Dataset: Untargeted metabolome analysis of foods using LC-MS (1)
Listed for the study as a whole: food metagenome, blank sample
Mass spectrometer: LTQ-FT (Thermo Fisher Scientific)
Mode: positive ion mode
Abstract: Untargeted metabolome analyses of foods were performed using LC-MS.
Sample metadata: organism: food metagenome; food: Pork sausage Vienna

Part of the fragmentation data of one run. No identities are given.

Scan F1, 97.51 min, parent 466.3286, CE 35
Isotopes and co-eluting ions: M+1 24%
> 448.3084 / 100
> 423.2304 / 37
> 312.3906 / 3
> 310.7574 / 3
> 173.0168 / 3

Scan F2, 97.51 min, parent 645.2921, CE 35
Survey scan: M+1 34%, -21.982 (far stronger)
> 627.5912 / 5
> 560.3447 / 4
> 510.0336 / 7
> 497.4425 / 4
> 465.5182 / 3
> 464.4227 / 4
> 399.2819 / 3
> 398.3501 / 14
> 375.3808 / 4
> 335.2950 / 5
> 334.2708 / 100
> 299.3410 / 2

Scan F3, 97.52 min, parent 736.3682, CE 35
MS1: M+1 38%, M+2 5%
> 719.4254 / 6
> 701.5649 / 5
> 691.6569 / 2
> 677.3320 / 4
> 673.8661 / 4
> 624.2217 / 100
> 623.2701 / 10
> 606.4504 / 2
> 595.3879 / 2
> 580.4313 / 3
> 543.2020 / 28
> 539.2267 / 6
> 538.3602 / 3
> 389.1987 / 3
> 381.1323 / 4
> 380.4036 / 8
> 379.2880 / 18

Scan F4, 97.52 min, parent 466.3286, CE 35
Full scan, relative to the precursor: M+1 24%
> 452.1398 / 3
> 449.3835 / 100
> 448.7039 / 18
> 424.3193 / 23
> 407.3518 / 2
> 359.0401 / 3
> 172.8843 / 6

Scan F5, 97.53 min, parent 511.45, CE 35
> 494.2133 / 28
> 484.1534 / 18
> 451.4432 / 100
> 396.1925 / 17
> 390.8882 / 17
> 381.8172 / 41
> 368.3489 / 23
> 367.4483 / 18
> 325.2611 / 33
> 312.0126 / 23
> 311.3615 / 23
> 297.2391 / 29
> 283.2627 / 55
> 275.1736 / 26
> 269.0484 / 20
> 251.1433 / 21
> 242.3053 / 17
> 241.1892 / 46
> 236.9582 / 28
> 226.8970 / 17
> 181.0163 / 18
> 168.9998 / 24

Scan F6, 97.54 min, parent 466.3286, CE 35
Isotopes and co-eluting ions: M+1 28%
> 448.2454 / 100
> 423.2561 / 28

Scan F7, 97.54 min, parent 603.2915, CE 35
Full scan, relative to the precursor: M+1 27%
> 585.2914 / 70
> 556.5195 / 3
> 535.3349 / 3
> 515.4860 / 3
> 514.3332 / 3
> 507.6209 / 3
> 490.4561 / 6
> 483.1278 / 3
> 449.3502 / 9
> 441.3413 / 35
> 411.0867 / 3
> 387.3854 / 3
> 379.3685 / 5
> 361.3175 / 100
> 335.2304 / 6
> 317.1520 / 18
> 304.0948 / 4
> 287.2369 / 62
> 269.3077 / 87
> 259.2708 / 6
> 185.1183 / 3
> 171.0853 / 4

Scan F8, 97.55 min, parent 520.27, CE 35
> 502.4557 / 12
> 489.1174 / 100
> 383.1501 / 6
> 369.0571 / 14
> 293.1494 / 3
> 184.0576 / 3

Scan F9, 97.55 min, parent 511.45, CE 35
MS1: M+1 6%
> 493.4192 / 68
> 451.5084 / 71
> 396.6954 / 29
> 391.1284 / 86
> 382.3925 / 30
> 367.1587 / 53
> 353.4000 / 44
> 350.3538 / 77
> 349.3821 / 100
> 340.4230 / 37
> 339.2805 / 68
> 325.2240 / 50
> 312.0131 / 47
> 311.2040 / 58
> 298.3128 / 41
> 283.1794 / 80
> 262.2267 / 36
> 252.2601 / 40
> 241.0262 / 48
> 237.2500 / 32
> 223.0741 / 27
> 205.2242 / 50

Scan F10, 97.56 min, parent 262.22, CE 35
> 234.2905 / 4
> 220.1153 / 4
> 180.1934 / 2
> 177.0515 / 100
> 166.2122 / 4
> 164.1507 / 3
> 158.8969 / 4
> 149.9215 / 2
> 149.0763 / 5
> 135.0430 / 5
> 121.0079 / 4
> 111.9111 / 86
> 106.9347 / 24
> 93.0915 / 2
> 85.8936 / 11
> 83.9946 / 8
> 82.9266 / 2

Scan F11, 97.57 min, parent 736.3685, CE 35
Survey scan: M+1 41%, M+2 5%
> 718.5379 / 2
> 717.1620 / 2
> 705.4610 / 3
> 623.2469 / 100
> 538.2930 / 12
> 362.3287 / 2

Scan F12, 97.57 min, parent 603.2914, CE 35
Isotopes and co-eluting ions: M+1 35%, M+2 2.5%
> 586.7299 / 27
> 585.2913 / 66
> 553.2576 / 4
> 544.3321 / 11
> 515.5139 / 23
> 467.5552 / 9
> 449.3262 / 10
> 361.3444 / 100
> 353.3864 / 7
> 289.2550 / 11
> 269.3029 / 82
> 259.2648 / 18
> 243.2520 / 11
> 231.2336 / 13

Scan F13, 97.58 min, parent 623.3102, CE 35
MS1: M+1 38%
> 540.3028 / 63
> 539.2612 / 100
> 538.3737 / 25
> 512.3191 / 3
> 511.3184 / 6
> 476.4207 / 3
> 455.3179 / 4
> 454.1216 / 7
> 453.1970 / 3
> 427.1823 / 2
> 366.3779 / 3

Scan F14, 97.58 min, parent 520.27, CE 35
> 502.3419 / 8
> 489.2292 / 100
> 383.0898 / 4
> 369.0787 / 10
> 293.1303 / 4
> 184.0766 / 2

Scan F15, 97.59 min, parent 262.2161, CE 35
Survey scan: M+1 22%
> 244.1494 / 3
> 206.0148 / 3
> 194.1853 / 2
> 191.2167 / 5
> 177.1073 / 86
> 163.9746 / 2
> 159.0402 / 6
> 151.1223 / 4
> 150.1269 / 2
> 149.0076 / 5
> 135.0266 / 3
> 127.9833 / 2
> 120.9047 / 6
> 111.9969 / 100
> 106.9999 / 32
> 104.9765 / 2
> 95.0778 / 3
> 86.0533 / 8
> 83.9137 / 7
> 83.0150 / 4

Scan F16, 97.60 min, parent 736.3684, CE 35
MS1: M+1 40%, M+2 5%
> 713.1317 / 2
> 623.1623 / 100
> 543.2699 / 2
> 538.3806 / 7
> 436.6986 / 4
> 380.4133 / 3

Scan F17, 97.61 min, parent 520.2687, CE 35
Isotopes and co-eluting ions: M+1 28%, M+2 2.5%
> 502.3035 / 6
> 489.1491 / 100
> 383.1114 / 4
> 369.1300 / 9
> 293.1842 / 3

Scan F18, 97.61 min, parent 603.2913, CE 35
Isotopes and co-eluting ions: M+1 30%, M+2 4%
> 585.3293 / 100
> 571.3489 / 3
> 520.3098 / 4
> 517.4871 / 13
> 505.0870 / 5
> 441.3795 / 25
> 392.3783 / 8
> 361.4061 / 68
> 360.7855 / 18
> 353.2341 / 3
> 344.3596 / 4
> 334.9404 / 20
> 324.8321 / 6
> 317.1392 / 12
> 287.3070 / 46
> 281.2510 / 4
> 274.0742 / 4
> 269.3308 / 58
> 261.1844 / 3
> 239.0147 / 3
> 203.0671 / 12
> 191.0804 / 5

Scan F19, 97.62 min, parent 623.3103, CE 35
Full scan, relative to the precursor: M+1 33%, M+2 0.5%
> 540.2619 / 26
> 539.2704 / 100
> 538.2593 / 15
> 511.3262 / 3
> 455.1733 / 2
> 454.1346 / 9
> 453.0692 / 2

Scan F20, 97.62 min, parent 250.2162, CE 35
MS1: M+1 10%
> 231.9695 / 11
> 222.1882 / 7
> 208.1472 / 4
> 180.1356 / 4
> 179.0830 / 100
> 160.9197 / 23
> 152.1703 / 17
> 132.9024 / 6
> 125.9786 / 4
> 123.9823 / 6
> 120.8681 / 3
> 118.9748 / 13
> 108.9708 / 5
> 104.9003 / 10
> 97.9205 / 25
> 96.9449 / 10
> 94.9389 / 24
> 92.9823 / 5
> 90.8722 / 5
> 82.9141 / 4
> 80.9051 / 6
> 72.0134 / 8

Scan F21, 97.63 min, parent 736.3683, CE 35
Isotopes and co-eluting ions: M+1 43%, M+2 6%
> 718.0347 / 4
> 623.3289 / 100
> 538.3161 / 9
> 379.3237 / 2

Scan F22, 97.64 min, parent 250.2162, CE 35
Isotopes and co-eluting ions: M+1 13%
> 232.2730 / 16
> 222.2215 / 18
> 196.2245 / 34
> 179.0641 / 100
> 165.9612 / 7
> 161.1753 / 41
> 152.1028 / 7
> 137.0412 / 5
> 133.1002 / 9
> 124.0178 / 13
> 123.0571 / 5
> 119.1054 / 22
> 108.9839 / 10
> 106.9751 / 15
> 104.8916 / 11
> 98.0009 / 36
> 96.9506 / 11
> 94.9309 / 39
> 92.9817 / 10
> 91.0587 / 5
> 82.9233 / 5
> 78.9589 / 7

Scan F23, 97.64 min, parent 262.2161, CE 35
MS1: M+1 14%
> 206.1682 / 3
> 194.1597 / 4
> 180.1463 / 3
> 177.0672 / 100
> 159.1808 / 4
> 120.9164 / 4
> 111.9911 / 76
> 109.1019 / 3
> 106.9151 / 44
> 86.0029 / 17
> 84.0000 / 6
> 82.9661 / 2

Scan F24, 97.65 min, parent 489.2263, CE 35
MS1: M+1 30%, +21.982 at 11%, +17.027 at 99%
> 471.5126 / 79
> 470.3224 / 19
> 446.3468 / 10
> 445.2955 / 50
> 428.4352 / 17
> 427.3492 / 39
> 408.2144 / 5
> 383.2135 / 100
> 369.1156 / 53
> 293.1405 / 80
> 265.0201 / 20
> 262.9231 / 10
> 247.0195 / 19
> 233.1339 / 5
> 231.1790 / 7
> 229.0145 / 20
> 209.0715 / 15
> 207.2486 / 15
> 192.2277 / 5
> 185.1214 / 21
> 172.8548 / 5
> 139.0157 / 5

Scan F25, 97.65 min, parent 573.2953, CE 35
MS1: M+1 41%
> 555.4064 / 6
> 554.2028 / 5
> 490.9390 / 2
> 489.1728 / 100
> 488.5462 / 13
> 487.4279 / 5
> 383.0667 / 3
> 368.9675 / 7

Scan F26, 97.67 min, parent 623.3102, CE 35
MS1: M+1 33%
> 538.2084 / 100
> 510.3625 / 4
> 453.0779 / 8

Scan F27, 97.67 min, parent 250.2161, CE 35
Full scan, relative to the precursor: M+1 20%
> 232.1766 / 14
> 208.0855 / 9
> 182.1883 / 7
> 179.0521 / 100
> 161.0981 / 20
> 152.1494 / 10
> 133.1307 / 6
> 124.0375 / 7
> 123.1479 / 6
> 121.0278 / 4
> 118.9865 / 20
> 111.1063 / 3
> 109.1168 / 9
> 106.9866 / 8
> 104.9666 / 8
> 97.9802 / 23
> 96.9561 / 14
> 94.9426 / 33
> 90.9537 / 4
> 80.9645 / 4
> 78.8857 / 5
> 72.1022 / 5

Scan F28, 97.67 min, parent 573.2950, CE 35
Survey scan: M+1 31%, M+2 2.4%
> 555.1032 / 8
> 541.2599 / 3
> 527.1518 / 3
> 489.2935 / 100
> 488.6829 / 7
> 460.3237 / 9
> 369.4302 / 5
> 368.8035 / 3
> 194.0631 / 2

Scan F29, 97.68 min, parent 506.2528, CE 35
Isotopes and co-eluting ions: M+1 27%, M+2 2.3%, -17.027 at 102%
> 489.0892 / 100
> 488.4273 / 11
> 326.3670 / 3
> 316.3065 / 2

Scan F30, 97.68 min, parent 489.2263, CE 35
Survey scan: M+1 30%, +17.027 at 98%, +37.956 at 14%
> 471.5001 / 21
> 470.2451 / 14
> 457.2115 / 9
> 446.4336 / 14
> 445.3899 / 14
> 439.3973 / 8
> 427.2541 / 10
> 383.0945 / 76
> 375.2839 / 15
> 369.1842 / 59
> 351.1530 / 5
> 293.0248 / 100
> 263.1221 / 5
> 232.9483 / 21
> 229.1646 / 8
> 221.1880 / 4
> 209.2117 / 26
> 194.0623 / 7
> 185.2041 / 8
> 172.8823 / 4
> 169.1500 / 4
> 167.1939 / 5

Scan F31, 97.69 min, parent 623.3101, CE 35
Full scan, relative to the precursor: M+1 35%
> 538.2477 / 100
> 510.3925 / 3
> 453.1751 / 6

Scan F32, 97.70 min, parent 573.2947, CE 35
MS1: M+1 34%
> 555.3297 / 11
> 554.4451 / 3
> 489.1385 / 100
> 487.3826 / 5
> 414.3365 / 2
> 383.1167 / 5
> 368.9706 / 14

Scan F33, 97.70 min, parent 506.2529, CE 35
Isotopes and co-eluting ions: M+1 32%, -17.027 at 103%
> 489.2437 / 100
> 488.5123 / 22
> 443.3865 / 3
> 369.1532 / 4

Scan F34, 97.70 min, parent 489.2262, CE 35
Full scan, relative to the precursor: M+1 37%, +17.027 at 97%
> 471.5355 / 30
> 470.3836 / 18
> 446.4380 / 5
> 445.3986 / 37
> 430.7002 / 3
> 427.2616 / 27
> 400.3582 / 3
> 383.2223 / 100
> 369.0621 / 51
> 341.3046 / 3
> 293.1737 / 33
> 291.3289 / 3
> 279.0269 / 3
> 264.9992 / 10
> 262.9868 / 14
> 247.0920 / 27
> 233.0437 / 6
> 229.0199 / 19
> 209.1814 / 18
> 207.0634 / 5
> 203.2226 / 4
> 157.0276 / 3

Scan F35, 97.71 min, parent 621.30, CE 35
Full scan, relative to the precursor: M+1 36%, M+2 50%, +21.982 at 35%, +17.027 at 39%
> 603.1779 / 100
> 575.0499 / 4
> 572.8100 / 4
> 571.7612 / 4
> 570.4061 / 9
> 563.3847 / 10
> 558.8006 / 15
> 557.3141 / 4
> 553.3839 / 3
> 551.3452 / 10
> 547.2851 / 7
> 536.2213 / 18
> 535.3844 / 8
> 522.5078 / 3
> 493.2725 / 3
> 489.9592 / 7
> 489.1919 / 3
> 467.2902 / 4
> 440.3764 / 6
> 361.3258 / 48
> 336.4129 / 14
> 286.1803 / 5

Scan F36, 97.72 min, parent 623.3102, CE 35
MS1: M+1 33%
> 538.2583 / 100
> 510.3809 / 3
> 453.0464 / 7

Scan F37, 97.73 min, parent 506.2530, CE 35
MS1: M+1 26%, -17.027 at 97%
> 496.8436 / 5
> 489.1410 / 100
> 487.9621 / 7
> 475.2467 / 2
> 421.1314 / 3
> 368.9403 / 9

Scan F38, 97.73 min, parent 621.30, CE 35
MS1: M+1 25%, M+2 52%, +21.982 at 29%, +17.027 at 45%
> 603.3282 / 100
> 602.5645 / 19
> 580.2742 / 11
> 578.4080 / 10
> 577.4822 / 9
> 536.3164 / 8
> 521.2632 / 6
> 490.0167 / 21
> 489.1583 / 13
> 469.0748 / 10
> 462.4206 / 10
> 450.5374 / 8
> 447.2229 / 12
> 443.5359 / 7
> 441.3333 / 9
> 405.4525 / 6
> 369.1274 / 18
> 361.3008 / 43
> 353.3681 / 13
> 287.0658 / 10
> 271.0225 / 17
> 269.3235 / 5

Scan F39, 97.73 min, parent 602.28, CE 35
> 588.6008 / 24
> 584.6158 / 84
> 574.8549 / 6
> 570.0873 / 22
> 565.5247 / 24
> 557.2234 / 45
> 536.6762 / 14
> 517.2905 / 9
> 516.3320 / 22
> 514.1617 / 14
> 489.1920 / 66
> 488.5789 / 37
> 401.6627 / 32
> 382.9579 / 45
> 369.3561 / 15
> 358.0142 / 21
> 347.9403 / 54
> 331.2850 / 32
> 311.3137 / 32
> 222.1087 / 24
> 221.0136 / 100

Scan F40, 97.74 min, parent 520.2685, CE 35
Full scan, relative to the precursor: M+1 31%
> 504.9727 / 2
> 503.4231 / 6
> 502.4744 / 8
> 490.2858 / 100
> 489.4907 / 21
> 383.2037 / 5
> 370.0958 / 8
> 369.0076 / 4
> 294.2171 / 3
> 293.1387 / 3
> 184.0106 / 2

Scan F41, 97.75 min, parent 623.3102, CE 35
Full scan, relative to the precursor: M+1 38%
> 539.2609 / 36
> 538.2604 / 100
> 510.2999 / 3
> 454.2160 / 3
> 453.1340 / 9

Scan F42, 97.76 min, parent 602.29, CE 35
> 584.4230 / 91
> 583.4399 / 40
> 578.3943 / 37
> 570.8300 / 15
> 567.4030 / 17
> 565.6357 / 38
> 558.3943 / 22
> 556.3270 / 27
> 553.3060 / 24
> 542.7681 / 25
> 535.5988 / 48
> 534.8334 / 37
> 516.2989 / 84
> 513.1299 / 28
> 506.2609 / 28
> 489.0294 / 100
> 442.3395 / 41
> 428.4785 / 15
> 420.2477 / 16
> 384.2308 / 35
> 360.4178 / 18
> 217.2402 / 17

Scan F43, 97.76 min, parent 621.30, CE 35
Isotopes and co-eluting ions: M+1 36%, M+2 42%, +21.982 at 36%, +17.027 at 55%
> 603.3413 / 100
> 602.3049 / 20
> 585.3981 / 16
> 577.5955 / 19
> 576.5453 / 8
> 536.5443 / 34
> 524.3090 / 9
> 518.5073 / 21
> 490.0262 / 15
> 489.0038 / 15
> 484.4501 / 7
> 459.7762 / 16
> 453.7419 / 19
> 364.3539 / 27
> 361.3124 / 32
> 329.3058 / 6
> 269.1682 / 11

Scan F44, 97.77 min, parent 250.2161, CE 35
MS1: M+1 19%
> 233.2622 / 25
> 232.1768 / 30
> 197.1348 / 20
> 196.1224 / 29
> 180.0374 / 45
> 179.0965 / 100
> 162.0917 / 12
> 161.1566 / 16
> 152.0527 / 11
> 133.0294 / 11
> 123.9569 / 24
> 120.9975 / 10
> 119.0854 / 24
> 109.0585 / 13
> 108.0976 / 10
> 107.0396 / 10
> 98.9642 / 13
> 97.9037 / 29
> 96.8560 / 9
> 95.9097 / 12
> 94.9793 / 46
> 80.9146 / 22

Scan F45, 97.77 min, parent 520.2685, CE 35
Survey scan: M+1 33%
> 503.4864 / 3
> 502.4285 / 11
> 490.2263 / 100
> 489.1895 / 37
> 436.3604 / 4
> 384.3064 / 4
> 383.3013 / 3
> 370.1517 / 8
> 369.2410 / 5
> 293.1766 / 3
> 184.0567 / 3

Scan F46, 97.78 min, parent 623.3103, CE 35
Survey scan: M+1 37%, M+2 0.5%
> 539.2512 / 100
> 538.2856 / 74
> 511.1805 / 4
> 510.3630 / 3
> 489.4810 / 2
> 454.1561 / 6
> 453.1503 / 11
> 390.3304 / 3

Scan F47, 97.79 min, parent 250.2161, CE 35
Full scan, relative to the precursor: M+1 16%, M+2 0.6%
> 233.0410 / 32
> 221.9707 / 7
> 205.2304 / 10
> 196.0343 / 13
> 195.0167 / 11
> 180.0671 / 100
> 179.0578 / 63
> 162.0864 / 22
> 161.0868 / 28
> 152.9696 / 5
> 147.0709 / 13
> 141.1718 / 6
> 120.1355 / 30
> 109.8475 / 6
> 108.9290 / 12
> 107.0732 / 15
> 97.9582 / 42
> 95.8947 / 5
> 95.0713 / 22
> 93.9282 / 6
> 92.8832 / 6
> 74.0939 / 7

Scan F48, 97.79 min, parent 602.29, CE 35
> 585.5108 / 8
> 584.5391 / 22
> 583.4547 / 100
> 574.1400 / 15
> 566.3713 / 8
> 543.8561 / 18
> 535.4453 / 8
> 530.5672 / 12
> 528.5026 / 9
> 527.8745 / 28
> 516.5173 / 43
> 489.2713 / 31
> 479.3380 / 11
> 476.4286 / 12
> 453.2120 / 11
> 414.7829 / 17
> 382.7827 / 13
> 359.9918 / 16
> 339.7018 / 13
> 325.1548 / 14
> 316.3632 / 9
> 278.3039 / 13

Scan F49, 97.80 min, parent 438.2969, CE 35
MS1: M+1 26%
> 420.3170 / 100
> 395.1132 / 2
> 266.2759 / 5

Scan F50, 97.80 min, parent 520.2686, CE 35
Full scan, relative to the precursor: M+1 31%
> 503.3956 / 4
> 502.4101 / 8
> 490.1789 / 100
> 489.3672 / 27
> 384.2365 / 4
> 370.0567 / 8
> 369.0190 / 3
> 294.2119 / 3
> 293.3018 / 4

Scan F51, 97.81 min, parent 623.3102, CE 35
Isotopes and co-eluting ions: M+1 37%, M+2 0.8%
> 539.2575 / 100
> 538.2800 / 76
> 510.2975 / 3
> 454.3040 / 7
> 453.0920 / 6
> 425.3398 / 3

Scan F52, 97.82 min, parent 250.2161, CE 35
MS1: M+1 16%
> 233.2375 / 8
> 232.2290 / 11
> 197.2374 / 10
> 196.0997 / 23
> 180.1180 / 38
> 179.0342 / 100
> 162.1222 / 11
> 161.0620 / 26
> 152.0814 / 11
> 124.0313 / 11
> 123.1158 / 7
> 121.0826 / 9
> 118.9845 / 17
> 106.9788 / 15
> 104.9560 / 12
> 97.9048 / 29
> 96.9026 / 9
> 95.9465 / 8
> 94.9407 / 31
> 91.0165 / 7
> 80.9786 / 11
> 78.9818 / 12

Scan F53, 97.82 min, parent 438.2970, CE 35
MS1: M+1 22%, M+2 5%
> 420.3280 / 100
> 395.1820 / 3
> 266.2747 / 4

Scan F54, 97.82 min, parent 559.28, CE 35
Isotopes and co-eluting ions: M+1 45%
> 541.3511 / 6
> 540.4016 / 6
> 530.7134 / 4
> 523.1080 / 4
> 513.4008 / 4
> 497.4031 / 2
> 489.0385 / 100
> 484.2786 / 2
> 455.2207 / 5
> 446.3052 / 4
> 419.3409 / 4
> 399.4525 / 2
> 385.0496 / 2
> 383.2056 / 2
> 369.0999 / 4
> 293.1346 / 4

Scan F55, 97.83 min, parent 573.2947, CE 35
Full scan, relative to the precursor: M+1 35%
> 556.5230 / 9
> 555.3704 / 6
> 541.4800 / 3
> 538.3101 / 2
> 537.6103 / 2
> 525.4473 / 3
> 513.0135 / 2
> 503.5514 / 3
> 490.3035 / 100
> 489.4545 / 62
> 478.0895 / 2
> 470.2479 / 2
> 460.1777 / 5
> 443.3620 / 3
> 425.2429 / 2
> 414.9692 / 4
> 391.4630 / 7
> 383.9940 / 3
> 370.3936 / 5
> 357.3927 / 6
> 318.2687 / 3

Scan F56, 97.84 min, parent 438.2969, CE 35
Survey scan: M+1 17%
> 420.3442 / 100
> 395.0392 / 2
> 266.3104 / 3

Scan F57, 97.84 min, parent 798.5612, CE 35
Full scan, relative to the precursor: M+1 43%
> 781.6341 / 7
> 780.4746 / 100
> 753.2906 / 11
> 744.4025 / 2
> 740.1541 / 3
> 739.5048 / 7
> 738.4247 / 3
> 736.8871 / 3
> 713.5779 / 3
> 698.4117 / 4
> 654.2947 / 3
> 621.5119 / 2
> 605.8135 / 2
> 546.6317 / 9
> 542.5101 / 5
> 530.4313 / 2
> 422.4890 / 5
> 321.3438 / 3
> 296.0955 / 5

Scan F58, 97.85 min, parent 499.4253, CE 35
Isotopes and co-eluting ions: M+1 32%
> 482.0058 / 56
> 481.1490 / 87
> 458.4844 / 100
> 457.4667 / 18
> 435.3556 / 21
> 414.6777 / 14

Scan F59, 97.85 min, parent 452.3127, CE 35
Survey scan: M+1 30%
> 434.3174 / 100
> 298.3473 / 27
> 280.2629 / 5

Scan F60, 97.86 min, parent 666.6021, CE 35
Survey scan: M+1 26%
> 649.9225 / 65
> 648.5883 / 96
> 630.2692 / 62
> 617.9506 / 28
> 559.3741 / 40
> 491.5700 / 17
> 490.2574 / 25
> 486.0645 / 10
> 452.3068 / 25
> 438.1859 / 35
> 412.9185 / 22
> 410.3654 / 22
> 382.7496 / 10
> 264.0825 / 9
> 217.0403 / 100
